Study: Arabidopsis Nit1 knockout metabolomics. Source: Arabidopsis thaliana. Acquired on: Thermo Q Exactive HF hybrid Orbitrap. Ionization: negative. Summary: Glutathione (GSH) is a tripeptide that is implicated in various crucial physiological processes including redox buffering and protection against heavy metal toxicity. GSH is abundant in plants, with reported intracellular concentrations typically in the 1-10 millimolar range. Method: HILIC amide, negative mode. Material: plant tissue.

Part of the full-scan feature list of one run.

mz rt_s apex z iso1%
789.263 115 2.6e5 1 42
195.810 116 1.0e6 1 2
243.124 116 4.9e5 1 12
591.173 116 4.3e5 1 29
193.035 116 2.9e6 1 6
309.119 116 1.1e6 1 14
187.860 116 1.1e6 - -
189.857 116 7.1e5 - -
415.198 116 4.0e5 1 22
219.087 116 2.5e5 - -
214.880 117 2.6e6 1 3
236.005 117 7.6e5 1 7
168.886 117 3.3e5 - -
222.830 117 3.0e5 - -
224.827 117 2.8e5 - -
326.109 118 9.7e5 1 13
294.047 118 7.8e5 1 14
221.874 118 5.4e5 - -
248.922 118 5.4e5 - -
134.894 118 4.4e5 - -
223.872 118 3.4e5 - -
432.188 118 3.2e5 1 21
210.025 119 1.5e6 1 5
364.115 120 1.6e6 1 16
301.120 120 7.9e5 - -
460.074 120 2.7e5 - -
279.051 121 3.0e5 - -
145.050 122 7.0e5 - -
852.259 123 2.4e6 1 43
254.015 123 5.4e5 - -
103.919 123 3.8e5 - -
276.868 123 2.7e5 - -
463.146 123 3.5e6 1 21
155.873 123 2.8e5 - -
360.094 124 7.6e5 - -
242.899 124 4.9e5 - -
151.006 126 5.4e5 - -
137.023 126 3.8e5 - -
432.188 126 3.4e6 1 20
362.073 126 1.7e6 1 11
61.398 126 4.4e5 - -
299.893 126 4.0e5 - -
163.881 126 3.8e5 - -
120.034 126 3.3e5 - -
91.002 127 1.3e6 - -
115.002 128 2.8e5 - -
61.396 128 6.7e5 - -
62.586 128 6.6e5 - -
99.008 128 2.8e5 - -
110.975 128 8.2e5 - -
239.092 128 6.7e5 - -
191.019 128 4.6e5 - -
430.172 129 1.8e6 1 16
200.020 129 5.8e5 - -
162.913 129 5.5e5 - -
579.148 129 4.9e5 - -
193.035 129 4.8e5 - -
306.010 129 4.6e5 - -
408.151 129 3.4e5 - -
398.109 129 2.8e5 - -
446.167 129 2.5e5 - -
164.937 130 3.0e5 - -
147.029 130 1.2e6 - -
61.395 131 8.2e5 - -
112.046 131 5.5e5 - -
336.879 131 2.6e5 - -
110.975 132 1.3e6 - -
103.919 132 6.3e5 - -
383.073 132 5.1e5 - -
112.048 132 3.7e5 - -
329.088 133 1.3e6 - -
431.193 133 1.3e6 - -
89.023 133 4.4e5 - -
161.884 133 1.3e6 - -
61.396 134 8.8e5 - -
248.894 134 3.3e6 - -
159.886 134 2.6e6 - -
188.903 134 1.9e6 - -
359.078 134 1.6e6 - -
250.892 134 1.6e6 - -
134.864 134 3.6e5 - -
237.036 135 1.9e6 - -
87.007 135 1.5e6 - -
200.019 135 5.8e5 - -
508.110 135 5.8e5 - -
174.040 136 3.4e6 1 6
263.016 136 1.6e6 - -
84.008 136 9.5e5 - -
62.397 136 7.5e5 - -
61.580 136 7.3e5 - -
420.152 136 1.9e6 1 21
282.902 136 7.7e5 - -
410.167 136 5.8e5 - -
175.024 136 5.5e5 - -
61.581 138 5.3e5 - -
103.919 140 8.3e5 - -
446.167 140 7.2e5 - -
62.585 140 6.5e5 - -
449.113 140 6.0e5 - -
236.005 140 5.9e5 - -
247.892 140 4.1e5 - -
269.030 141 6.5e5 - -
396.105 142 3.6e6 1 20
448.110 142 3.2e6 - -
282.902 142 5.7e5 - -
412.082 142 5.8e5 - -
61.725 142 4.1e5 - -
182.045 143 1.1e6 - -
308.009 143 4.4e5 - -
62.583 143 1.1e6 - -
61.399 143 1.0e6 - -
200.019 143 8.0e5 - -
293.166 143 7.6e5 - -
191.019 143 5.0e5 - -
424.137 144 4.7e5 - -
434.142 145 2.1e6 - -
286.897 145 9.2e5 - -
61.725 147 5.5e5 - -
62.383 148 3.4e5 - -
62.250 149 5.6e5 - -
265.912 149 1.3e6 - -
175.024 149 1.2e6 - -
61.399 150 1.1e6 - -
359.078 150 5.2e5 - -
62.397 151 1.0e6 - -
61.581 151 9.9e5 - -
241.911 152 3.4e6 - -
429.064 152 6.4e5 - -
173.008 152 5.9e5 - -
430.172 152 4.8e5 - -
159.918 152 3.0e5 - -
164.937 152 2.8e5 - -
200.020 152 6.9e5 - -
353.161 152 2.7e5 - -
254.015 152 5.3e5 - -
191.019 152 2.6e5 - -
110.975 153 8.3e5 - -
415.099 153 7.6e5 - -
193.910 153 5.2e5 - -
242.899 153 6.8e5 - -
361.089 154 2.6e5 - -
103.919 155 1.5e6 - -
420.151 155 6.6e5 - -
62.588 156 1.7e6 - -
60.474 156 4.1e5 - -
61.395 157 1.8e6 - -
195.052 158 3.6e6 - -
432.188 158 1.3e6 - -
282.902 158 9.0e5 - -
258.048 158 3.1e5 - -
164.937 158 2.9e5 - -
269.943 158 2.7e5 - -
362.073 159 2.3e6 - -
240.902 159 2.1e6 - -
265.912 159 1.2e6 - -
173.008 159 5.2e5 - -
231.943 159 2.8e5 - -
62.587 159 1.9e6 - -
303.887 160 1.1e6 - -
100.932 160 8.4e5 - -
162.913 160 6.7e5 - -
247.892 160 3.1e5 - -
213.916 160 1.8e6 - -
116.927 160 9.4e5 - -
200.019 160 7.8e5 - -
446.167 160 8.8e5 - -
324.057 164 1.4e6 - -
396.105 164 9.1e5 - -
131.034 164 5.7e5 - -
322.078 164 3.4e5 - -
62.588 164 1.0e6 - -
242.899 164 7.4e5 - -
62.388 166 2.9e5 - -
103.919 167 1.3e6 - -
337.061 167 8.2e5 - -
61.395 168 2.0e6 - -
286.897 168 6.1e5 - -
324.057 168 1.5e6 - -
62.588 168 1.1e6 - -
200.020 169 5.9e5 - -
197.906 169 3.3e5 - -
247.892 169 2.9e5 - -
61.395 170 1.8e6 - -
417.045 170 3.3e5 - -
352.053 171 6.6e5 - -
61.395 172 2.1e6 - -
62.587 172 2.0e6 - -
217.035 172 6.4e5 - -
193.910 172 5.6e5 - -
61.395 174 1.9e6 - -
247.892 174 6.7e5 - -
290.063 174 7.5e5 - -
305.088 174 5.8e5 - -
269.907 176 3.3e6 - -
345.047 176 1.3e6 - -
112.030 176 8.8e5 - -
116.927 176 7.2e5 - -
248.894 176 6.4e5 - -
426.072 176 6.1e5 - -
182.045 176 3.8e5 - -
61.590 177 3.2e5 - -
385.114 179 2.8e6 1 12
450.198 179 1.7e6 - -
112.027 179 1.5e6 - -
408.042 180 7.8e5 - -
60.474 180 3.7e5 - -
582.183 181 1.3e6 - -
345.046 181 1.2e6 - -
200.019 181 6.8e5 - -
61.395 181 1.8e6 - -
242.899 181 3.5e5 - -
195.052 182 1.1e6 - -
182.045 183 4.0e5 - -
124.983 184 2.6e6 - -
61.395 184 2.3e6 - -
100.932 184 8.3e5 - -
149.912 185 8.7e5 - -
116.927 185 6.9e5 - -
265.912 185 1.1e6 - -
115.920 185 8.2e5 - -
62.388 185 3.0e5 - -
269.907 187 2.5e6 - -
103.919 187 1.7e6 - -
186.905 187 1.6e6 - -
265.912 187 1.3e6 - -
247.892 187 6.3e5 - -
61.420 187 3.6e5 - -
239.903 187 2.4e6 - -
240.036 187 1.6e6 - -
193.910 187 1.1e6 - -
263.016 187 1.0e6 - -
144.922 187 3.2e5 - -
61.579 188 6.8e5 - -
203.019 189 7.9e5 - -
197.906 191 1.0e6 - -
115.003 191 2.9e5 - -
213.916 195 3.0e6 - -
415.049 195 2.2e6 - -
303.887 195 1.2e6 - -
164.937 195 7.2e5 - -
115.920 195 6.7e5 - -
247.892 195 6.7e5 - -
60.474 195 4.2e5 - -
149.912 195 9.0e5 - -
103.919 196 2.2e6 - -
230.013 196 1.1e6 - -
265.912 196 1.1e6 - -
269.907 196 2.5e6 - -
188.903 196 8.6e5 - -
212.004 196 7.4e5 - -
242.900 196 6.0e5 - -
61.590 196 5.8e5 - -
451.202 196 3.2e5 - -
247.947 197 3.5e6 - -
62.587 197 2.3e6 - -
582.184 197 3.8e5 - -
334.011 197 2.7e5 - -
61.395 198 2.4e6 - -
450.199 198 1.6e6 - -
282.103 199 1.6e6 - -
62.399 200 7.9e5 - -
186.905 201 1.1e6 - -
219.106 201 6.0e5 - -
245.895 202 3.5e6 - -
213.916 202 2.8e6 - -
269.907 202 2.3e6 - -
345.046 202 2.0e6 - -
451.071 202 1.7e6 - -
408.042 202 1.5e6 - -
149.912 202 9.2e5 - -
223.036 202 8.6e5 - -
242.899 202 8.1e5 - -
265.912 202 7.4e5 - -
247.892 202 4.8e5 - -
240.902 202 2.5e6 - -
112.027 202 1.0e6 - -
197.906 202 9.6e5 - -
282.902 202 8.8e5 - -
193.910 202 7.7e5 - -
353.085 202 7.7e5 - -
188.903 202 7.3e5 - -
112.030 202 4.3e5 - -
248.894 202 3.4e5 - -
244.897 202 2.7e5 - -
62.588 203 2.0e6 - -
417.088 203 1.8e6 - -
61.396 204 1.9e6 - -
162.913 204 9.4e5 - -
164.937 204 6.5e5 - -
124.983 204 2.8e6 - -
115.920 204 7.1e5 - -
61.590 205 3.8e5 - -
62.388 205 3.4e5 - -
449.186 206 2.6e6 - -
116.927 206 1.0e6 - -
256.046 206 8.8e5 - -
248.893 206 3.1e5 - -
62.588 206 2.1e6 - -
181.994 206 3.4e6 - -
140.968 206 3.1e6 - -
305.070 206 2.7e6 - -
451.071 206 1.8e6 - -
122.975 206 1.5e6 - -
289.020 206 1.4e6 - -
315.073 206 1.3e6 - -
577.157 206 1.1e6 - -
145.013 206 1.0e6 - -
184.025 206 1.0e6 - -
426.068 206 9.8e5 - -
149.027 206 9.7e5 - -
127.003 206 9.1e5 - -
281.070 206 8.1e5 - -
607.168 206 7.6e5 - -
240.001 206 7.3e5 - -
183.029 206 6.4e5 - -
72.992 207 3.5e6 - -
100.932 207 2.0e6 - -
815.501 207 1.9e6 1 48
100.003 207 1.6e6 - -
200.020 207 7.9e5 - -
138.019 207 6.4e5 - -
287.041 207 4.3e5 - -
263.016 207 1.6e6 - -
216.877 207 1.0e6 - -
115.003 207 9.7e5 - -
134.894 207 9.2e5 - -
168.886 207 5.1e5 - -
214.880 208 3.3e6 - -
222.830 208 6.1e5 - -
309.101 209 1.4e6 1 12
421.091 209 4.9e5 1 27
248.922 209 4.8e5 - -
117.018 209 3.2e5 - -
339.109 209 2.9e5 1 17
362.073 209 2.9e5 - -
136.891 209 2.6e5 - -
431.193 209 3.1e6 1 21
100.932 209 1.9e6 - -
132.867 209 8.9e5 - -
421.164 209 6.3e5 1 26
388.089 209 4.7e5 - -
133.050 209 4.7e5 - -
99.008 210 2.9e5 - -
72.992 210 2.7e6 - -
89.023 211 1.0e6 - -
743.488 211 3.6e5 - -
100.003 212 1.8e6 - -
197.807 213 2.3e6 - -
195.810 213 1.8e6 - -
199.804 213 1.0e6 - -
133.050 213 5.9e5 - -
161.081 213 5.0e5 1 9
295.104 213 2.9e5 1 15
238.072 214 8.6e5 1 12
741.473 214 7.2e5 1 47
173.045 214 3.4e5 - -
397.147 214 2.9e5 1 16
72.992 215 3.1e6 - -
133.050 215 6.0e5 - -
113.023 215 3.0e5 - -
149.045 216 3.9e5 - -
221.045 218 1.5e6 1 13
152.034 218 6.6e5 - -
115.003 218 5.7e5 - -
129.018 218 9.1e5 - -
91.002 219 1.9e6 - -
100.003 219 2.5e6 - -
385.090 220 7.7e5 1 16
203.997 220 3.8e5 - -
208.025 220 3.1e5 - -
301.032 220 2.8e5 - -
128.009 220 3.1e5 - -
72.992 222 3.3e6 - -
322.093 222 2.5e6 1 18
433.209 222 7.0e5 - -
220.048 222 3.7e5 - -
191.034 222 1.7e6 1 12
389.065 222 1.4e6 1 18
132.867 222 9.1e5 - -
280.046 222 9.1e5 - -
192.033 222 8.8e5 - -
106.980 222 5.8e5 - -
61.996 222 3.1e5 - -
72.992 225 3.1e6 - -
122.975 225 1.4e6 1 1
159.029 225 6.4e5 1 8
99.008 225 7.8e5 - -
461.077 225 6.2e5 1 18
112.987 225 4.3e5 - -
325.093 225 2.6e5 1 18
129.018 226 1.0e6 - -
100.003 228 2.1e6 - -
129.018 228 1.3e6 1 8
144.922 228 6.7e5 - -
112.987 228 3.9e5 - -
405.141 228 3.5e5 1 16
61.996 228 2.7e5 - -
100.932 228 1.8e6 - -
128.009 228 1.6e6 1 4
344.099 228 9.5e5 1 14
